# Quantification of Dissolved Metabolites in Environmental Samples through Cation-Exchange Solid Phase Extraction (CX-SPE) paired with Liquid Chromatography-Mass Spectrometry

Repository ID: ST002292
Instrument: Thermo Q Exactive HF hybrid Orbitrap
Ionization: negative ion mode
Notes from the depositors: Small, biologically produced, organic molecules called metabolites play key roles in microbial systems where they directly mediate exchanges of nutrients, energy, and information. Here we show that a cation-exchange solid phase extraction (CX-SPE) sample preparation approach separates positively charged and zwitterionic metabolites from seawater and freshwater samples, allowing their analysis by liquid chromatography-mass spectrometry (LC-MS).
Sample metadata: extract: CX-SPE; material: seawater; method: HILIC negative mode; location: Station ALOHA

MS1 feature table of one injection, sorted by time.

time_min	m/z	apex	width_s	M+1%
10.48	186.078	4.4e5	4	-
10.48	159.067	4.1e5	4	-
10.48	90.009	3.9e5	4	-
10.48	123.056	3.6e5	20	-
10.48	147.067	3.4e5	4	-
10.48	162.067	2.6e5	14	-
10.48	189.078	2.6e5	11	-
10.48	107.024	2.5e5	4	-
10.48	198.078	2.4e5	4	-
10.48	177.078	2.4e5	4	-
10.48	144.056	2.3e5	4	-
10.48	93.008	2.3e5	4	-
10.48	172.062	2.2e5	4	-
10.48	190.073	1.9e5	4	-
10.48	202.074	1.9e5	4	-
10.48	146.072	1.8e5	4	-
10.48	160.051	1.7e5	4	-
10.48	210.079	1.6e5	4	-
10.48	146.035	1.5e5	4	-
10.48	210.060	1.5e5	27	-
10.48	73.028	1.4e5	60	-
10.48	183.067	1.4e5	5	-
10.48	135.056	1.3e5	4	-
10.48	91.021	1.3e5	350	-
10.48	225.090	1.3e5	8	-
10.48	158.046	1.3e5	7	-
10.48	108.039	1.3e5	7	-
10.48	161.083	1.2e5	4	-
10.48	156.056	1.1e5	8	-
10.48	185.083	1.1e5	5	-
10.48	174.067	1.1e5	4	-
10.48	162.078	1.0e5	11	-
10.48	164.046	9.9e4	14	-
10.48	257.940	9.5e4	14	-
10.48	110.043	9.5e4	20	-
10.48	237.090	9.3e4	15	-
10.48	191.057	9.1e4	5	-
10.48	142.040	9.1e4	7	-
10.48	139.051	7.8e4	22	-
10.48	159.030	7.7e4	12	-
